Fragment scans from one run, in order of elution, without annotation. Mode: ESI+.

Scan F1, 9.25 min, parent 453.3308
  98.985	180
  157.120	30
  187.007	36
  187.036	466
  188.040	102
  193.195	27
  267.164	32
  284.179	29
  317.016	23
  320.190	60
  339.158	33
  340.344	36
  423.767	29
  450.368	34
  451.186	34
  451.357	32
  453.335	1000

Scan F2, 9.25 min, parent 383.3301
  93.072	426
  95.084	702
  135.114	596
  161.093	553
  175.113	596
  177.128	596
  199.150	426
  239.128	1000
  247.231	553
  253.199	383
  261.253	575
  284.004	383
  321.321	553
  323.922	511
  325.283	638
  381.342	468

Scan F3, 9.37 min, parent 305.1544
  80.047	123
  81.054	66
  109.063	51
  113.059	64
  190.020	38
  195.116	38
  210.016	59
  212.236	110
  218.777	49
  285.295	47
  303.139	42
  305.155	1000

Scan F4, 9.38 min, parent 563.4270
  98.984	82
  104.008	75
  126.066	173
  140.072	93
  175.032	64
  215.093	68
  281.288	77
  282.278	866
  283.295	153
  293.253	82
  299.232	75
  299.309	125
  309.325	260
  310.311	1000
  311.316	273
  327.333	237
  445.805	91
  560.382	153
  561.327	296
  561.386	116
  561.488	267
  563.426	351

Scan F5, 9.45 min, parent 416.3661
  122.069	90
  123.077	87
  133.082	72
  135.078	99
  137.054	84
  149.091	75
  150.067	159
  151.074	697
  152.079	84
  159.113	87
  173.096	78
  177.092	144
  191.107	366
  192.113	93
  205.120	96
  218.198	96
  221.144	87
  275.205	72
  342.241	84
  414.296	147
  414.447	141
  416.364	1000

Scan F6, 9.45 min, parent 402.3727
  95.084	188
  119.085	78
  123.116	69
  135.116	75
  148.113	53
  161.129	162
  162.139	78
  163.123	66
  165.961	56
  205.193	62
  229.874	119
  233.224	91
  235.240	72
  258.106	69
  260.116	69
  361.144	75
  366.294	81
  369.305	62
  369.347	128
  400.274	162
  400.313	188
  402.377	1000

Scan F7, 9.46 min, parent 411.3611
  79.008	85
  97.062	137
  110.066	79
  123.074	101
  135.119	63
  142.169	90
  150.067	66
  159.112	58
  166.094	79
  177.113	82
  191.176	90
  200.097	101
  200.157	79
  231.202	63
  289.308	123
  299.235	90
  313.257	60
  352.209	66
  353.144	63
  371.166	66
  373.799	63
  411.364	1000

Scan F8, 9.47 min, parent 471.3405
  104.990	197
  135.118	59
  138.906	65
  165.092	68
  203.140	113
  300.830	51
  371.145	48
  411.324	99
  427.252	56
  439.383	115
  468.424	59
  469.234	65
  469.392	132
  471.334	1000

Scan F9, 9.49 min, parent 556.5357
  109.103	40
  124.085	55
  254.251	170
  264.272	91
  266.287	177
  272.252	40
  282.278	95
  284.295	432
  300.286	103
  312.229	53
  312.249	55
  326.306	45
  520.507	130
  521.515	42
  536.501	103
  537.501	44
  538.517	567
  539.524	349
  553.446	82
  554.450	87
  554.520	168
  556.529	1000

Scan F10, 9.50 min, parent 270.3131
  85.099	83
  86.076	114
  99.117	52
  182.968	67
  197.188	57
  198.078	62
  215.111	134
  216.067	49
  226.101	70
  230.143	93
  231.117	57
  270.313	1000

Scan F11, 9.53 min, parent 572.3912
  87.044	44
  101.067	23
  117.089	28
  168.038	37
  169.033	28
  177.110	41
  177.163	25
  186.125	27
  227.198	48
  284.295	47
  313.270	36
  553.423	63
  569.244	31
  569.308	101
  569.409	64
  569.473	115
  569.549	69
  570.319	40
  570.426	107
  570.546	30
  570.706	26
  572.391	1000

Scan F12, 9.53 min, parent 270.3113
  85.101	201
  148.090	83
  149.071	46
  226.065	56
  230.143	104
  270.315	1000

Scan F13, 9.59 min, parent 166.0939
  83.059	52
  84.043	38
  85.048	30
  107.059	20
  123.091	39
  124.086	950
  125.074	65
  125.088	53
  148.084	30
  150.067	58
  150.103	39
  166.097	1000

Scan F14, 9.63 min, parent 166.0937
  82.027	20
  83.059	23
  84.046	22
  85.036	21
  123.079	26
  124.085	763
  125.076	73
  126.049	27
  126.102	17
  138.101	21
  148.086	42
  149.074	20
  150.063	24
  166.097	1000

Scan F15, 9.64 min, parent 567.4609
  174.134	67
  203.181	76
  213.180	60
  241.189	71
  266.283	104
  282.288	117
  284.297	113
  309.336	83
  310.309	106
  326.299	65
  397.215	60
  480.245	69
  534.529	187
  546.535	94
  550.503	173
  552.541	362
  553.549	92
  564.380	115
  564.523	62
  565.483	76
  565.569	263
  567.459	1000

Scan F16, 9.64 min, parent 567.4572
  99.086	54
  101.068	61
  123.122	40
  137.122	40
  266.281	87
  268.258	43
  282.277	144
  284.293	41
  285.294	40
  298.312	103
  300.299	41
  310.308	165
  327.332	83
  490.497	42
  534.529	88
  550.509	79
  552.533	144
  564.534	57
  565.237	64
  565.292	56
  565.564	117
  567.460	1000

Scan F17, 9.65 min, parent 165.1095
  83.059	51
  84.041	58
  124.085	1000
  125.070	46
  133.150	69
  148.085	155
  149.026	46
  149.079	46
  165.111	630

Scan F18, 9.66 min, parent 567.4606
  99.076	84
  254.243	84
  266.293	77
  267.230	108
  268.259	163
  280.294	211
  282.123	75
  283.280	68
  284.296	88
  298.311	185
  302.300	97
  346.268	86
  446.249	84
  534.529	183
  552.536	449
  553.549	145
  564.400	104
  564.539	90
  565.290	108
  565.486	132
  565.562	165
  567.463	1000

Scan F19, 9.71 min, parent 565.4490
  83.071	419
  101.072	378
  121.099	378
  156.097	338
  160.110	351
  165.094	324
  166.162	338
  183.132	351
  282.277	419
  283.280	311
  285.297	581
  303.302	324
  311.287	405
  311.310	324
  328.339	405
  449.452	351
  505.279	311
  546.530	784
  552.538	338
  562.358	1000
  563.173	324
  563.366	757

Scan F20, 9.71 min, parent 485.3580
  95.082	76
  176.107	79
  265.249	62
  283.265	62
  296.254	83
  319.095	100
  383.981	69
  482.341	110
  483.216	59
  483.263	65
  483.360	55
  483.397	65
  485.353	1000

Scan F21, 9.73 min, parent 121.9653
  95.058	343
  121.965	1000

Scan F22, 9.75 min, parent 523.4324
  81.067	66
  94.070	68
  100.117	63
  101.053	80
  171.081	49
  194.105	46
  242.842	51
  284.297	56
  311.133	58
  353.081	63
  405.215	51
  441.148	49
  454.829	75
  479.344	87
  480.308	46
  481.328	73
  490.521	75
  495.272	53
  503.242	46
  506.486	53
  521.429	136
  523.432	1000

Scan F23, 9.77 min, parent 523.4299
  83.090	73
  90.051	84
  95.083	53
  121.099	42
  162.993	53
  171.127	42
  242.247	79
  243.248	55
  252.269	44
  266.290	46
  270.277	44
  284.296	57
  298.047	62
  325.356	57
  437.198	37
  464.302	35
  479.320	112
  480.328	119
  508.437	48
  508.503	159
  520.502	44
  523.435	1000

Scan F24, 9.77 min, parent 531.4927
  101.069	92
  173.151	98
  272.924	64
  279.208	76
  338.164	83
  474.389	52
  495.430	67
  510.526	73
  528.528	64
  529.019	92
  529.269	92
  529.322	55
  529.368	180
  529.818	95
  531.493	1000

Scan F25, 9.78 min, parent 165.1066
  84.044	68
  123.066	35
  123.091	48
  124.085	1000
  125.080	70
  147.096	53
  148.046	45
  148.089	114
  149.070	28

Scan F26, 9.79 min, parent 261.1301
  90.972	109
  152.119	35
  177.115	35
  189.092	53
  191.093	27
  261.131	1000

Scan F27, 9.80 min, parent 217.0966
  80.946	562
  90.973	719
  131.060	500
  158.070	719
  178.118	1000
  189.110	656
  215.143	875

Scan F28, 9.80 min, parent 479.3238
  95.084	54
  98.981	209
  124.916	74
  124.936	76
  174.940	67
  226.806	52
  235.202	49
  240.967	62
  251.171	91
  267.163	84
  268.167	86
  283.170	62
  311.142	44
  324.252	62
  329.139	67
  341.245	42
  355.130	49
  411.948	52
  428.432	59
  432.311	47
  435.355	84
  479.321	1000

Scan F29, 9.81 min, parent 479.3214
  98.983	121
  124.936	186
  184.884	34
  187.036	32
  240.966	31
  254.869	35
  267.171	31
  282.275	37
  283.105	40
  311.134	117
  312.017	29
  317.886	72
  320.950	34
  338.278	40
  421.247	38
  435.370	32
  477.292	89
  479.325	1000

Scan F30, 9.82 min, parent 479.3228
  85.097	61
  98.981	239
  124.939	55
  133.087	63
  163.141	67
  244.029	44
  267.146	40
  267.169	107
  311.135	59
  344.196	34
  361.170	33
  407.794	52
  411.197	48
  418.128	55
  423.288	42
  432.355	40
  433.868	38
  437.390	36
  458.369	38
  479.324	1000

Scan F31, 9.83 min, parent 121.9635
  82.052	210
  121.966	1000

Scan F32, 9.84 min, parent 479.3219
  97.101	22
  98.985	159
  104.005	19
  124.939	36
  158.958	20
  215.051	22
  217.025	32
  311.136	47
  311.172	15
  332.888	24
  362.161	25
  393.362	18
  435.357	20
  436.363	41
  437.938	22
  476.296	21
  477.475	15
  479.323	1000

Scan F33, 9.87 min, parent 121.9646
  95.060	233
  121.966	1000

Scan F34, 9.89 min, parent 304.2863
  80.049	697
  91.052	364
  101.069	303
  104.005	172
  124.082	283
  151.009	202
  190.011	192
  212.234	1000
  295.874	222

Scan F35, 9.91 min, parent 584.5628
  123.113	54
  163.150	48
  175.123	51
  186.967	52
  258.164	51
  274.182	75
  280.294	89
  281.302	55
  284.287	52
  298.309	246
  316.320	82
  518.384	51
  519.383	49
  548.547	159
  566.556	313
  567.557	83
  581.472	103
  582.374	79
  582.481	72
  582.547	76
  582.854	79
  584.564	1000

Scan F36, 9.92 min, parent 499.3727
  133.023	486
  134.025	49
  137.005	74
  181.187	64
  191.897	40
  226.963	47
  264.266	68
  270.887	51
  290.159	59
  317.203	55
  349.235	72
  376.245	51
  411.323	42
  438.228	51
  438.283	53
  451.361	59
  457.201	51
  457.345	68
  458.337	47
  496.500	64
  497.221	53
  499.379	1000

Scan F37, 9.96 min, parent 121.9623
  79.053	160
  121.965	1000

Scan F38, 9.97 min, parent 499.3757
  87.042	48
  104.993	141
  137.030	89
  237.214	52
  317.078	80
  354.963	64
  360.967	57
  425.339	57
  433.018	64
  436.359	48
  438.235	66
  443.008	68
  457.276	55
  457.341	200
  457.541	66
  458.333	95
  464.237	61
  475.400	73
  497.199	86
  497.241	170
  497.341	95
  499.374	1000

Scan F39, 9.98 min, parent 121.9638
  103.948	134
  121.965	1000

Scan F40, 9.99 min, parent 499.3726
  98.984	145
  104.993	271
  132.973	61
  175.132	74
  263.920	48
  297.150	61
  412.983	46
  430.028	63
  437.226	86
  439.348	58
  457.279	122
  457.343	99
  458.346	63
  460.976	89
  495.900	46
  496.307	71
  496.484	56
  497.233	132
  497.400	58
  497.568	71
  497.804	58
  499.370	1000

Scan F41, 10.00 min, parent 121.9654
  95.064	176
  121.967	1000

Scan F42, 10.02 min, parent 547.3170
  82.945	61
  90.974	64
  142.947	51
  148.955	51
  195.009	64
  227.935	51
  264.268	64
  298.339	88
  323.195	69
  335.067	59
  382.973	53
  394.675	74
  418.988	53
  422.183	59
  474.235	61
  479.279	64
  479.325	1000
  480.325	303
  528.754	69
  545.401	189
  545.550	56
  547.318	261

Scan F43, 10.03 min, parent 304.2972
  80.050	152
  91.051	89
  113.057	37
  147.012	31
  151.010	81
  167.004	39
  168.037	31
  190.014	39
  191.011	39
  212.236	98
  218.094	31
  237.027	50
  304.300	1000

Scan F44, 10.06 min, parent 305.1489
  80.046	308
  80.948	295
  87.974	269
  91.052	436
  92.055	205
  104.008	462
  125.888	269
  138.909	487
  161.906	244
  168.035	308
  170.029	308
  186.039	282
  189.011	269
  190.017	1000
  191.014	244
  203.123	359
  213.233	436
  236.024	410
  258.008	269
  262.190	295
  265.168	269
  303.138	577

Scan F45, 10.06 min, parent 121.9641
  121.964	1000
  122.069	160
  122.094	76

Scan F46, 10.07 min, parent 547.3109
  104.009	73
  110.060	61
  122.935	48
  130.088	56
  171.131	58
  184.885	46
  204.932	58
  204.989	63
  233.022	48
  311.130	94
  311.290	68
  440.976	53
  479.323	1000
  480.273	51
  480.324	378
  480.992	58
  481.337	56
  482.315	51
  543.823	68
  544.485	58
  545.372	194
  547.315	320

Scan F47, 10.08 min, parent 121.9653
  105.071	102
  121.965	1000

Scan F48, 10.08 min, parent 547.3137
  81.029	71
  124.934	62
  152.087	68
  175.029	68
  208.957	59
  240.958	62
  242.921	59
  253.880	74
  298.343	86
  310.954	77
  333.196	77
  349.206	121
  375.198	62
  479.283	74
  479.326	1000
  480.324	292
  481.347	109
  497.323	62
  545.285	89
  545.388	227
  545.432	68
  547.309	339

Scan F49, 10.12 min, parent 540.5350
  83.081	95
  87.975	102
  90.973	136
  156.137	98
  186.117	169
  233.125	122
  256.266	268
  268.296	108
  282.276	139
  283.266	102
  368.998	119
  479.333	207
  480.336	112
  482.265	108
  522.457	105
  522.522	665
  523.525	220
  524.463	136
  537.272	230
  538.281	125
  538.528	159
  540.539	1000

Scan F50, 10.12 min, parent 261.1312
  92.980	32
  125.029	53
  126.026	57
  261.129	1000

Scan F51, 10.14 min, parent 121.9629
  105.068	163
  107.070	184
  119.873	128
  121.965	1000

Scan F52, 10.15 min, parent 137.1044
  106.062	73
  108.065	91
  135.091	58
  137.106	1000

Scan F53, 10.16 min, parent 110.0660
  99.076	1000

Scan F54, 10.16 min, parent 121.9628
  99.057	56
  104.068	73
  108.942	56
  121.964	1000

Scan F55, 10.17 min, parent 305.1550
  80.051	86
  91.054	31
  92.059	28
  113.049	37
  140.074	54
  147.014	60
  151.015	70
  168.037	29
  190.018	36
  206.952	41
  212.233	45
  256.994	36
  258.005	31
  258.980	26
  286.139	34
  303.141	67
  305.156	1000

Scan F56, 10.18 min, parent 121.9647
  95.057	162
  121.964	1000

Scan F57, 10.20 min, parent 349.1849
  103.011	558
  195.059	616
  212.034	442
  214.058	769
  331.078	481
  347.139	327
  347.167	1000

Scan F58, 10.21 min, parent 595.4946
  101.096	91
  119.050	74
  131.067	62
  167.110	51
  177.113	54
  200.003	62
  227.205	125
  283.257	62
  310.306	62
  327.330	74
  362.918	94
  445.146	71
  479.324	65
  530.512	65
  554.205	57
  590.183	51
  592.510	62
  592.585	51
  593.283	54
  593.375	134
  593.471	199
  595.496	1000

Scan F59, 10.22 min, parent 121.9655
  121.075	89
  121.965	1000
  122.057	304
  122.100	98

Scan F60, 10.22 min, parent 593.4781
  137.013	85
  160.117	62
  203.125	82
  233.022	54
  247.240	54
  310.300	62
  325.320	54
  327.232	62
  343.160	101
  354.967	82
  372.979	68
  450.290	59
  525.296	90
  550.906	73
  550.945	54
  585.393	93
  590.065	85
  590.403	107
  591.302	107
  591.341	82
  591.426	113
  593.480	1000

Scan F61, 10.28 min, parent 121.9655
  121.966	1000
  122.077	154
  122.094	317

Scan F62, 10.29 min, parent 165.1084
  83.058	403
  84.047	119
  123.091	97
  124.086	1000
  125.104	82
  148.088	250

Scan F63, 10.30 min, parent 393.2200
  189.045	561
  226.954	756
  227.204	1000
  239.097	463
  250.248	439
  271.064	927
  280.945	683
  304.240	512
  337.148	659
  371.006	634
  377.324	463
  391.175	659
  391.219	732
  391.364	463

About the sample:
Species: Homo sapiens
Instrument: maXis impact HD
Run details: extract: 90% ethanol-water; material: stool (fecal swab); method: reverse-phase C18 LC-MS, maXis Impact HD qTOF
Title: American Gut Phase 1 - Metabolomics
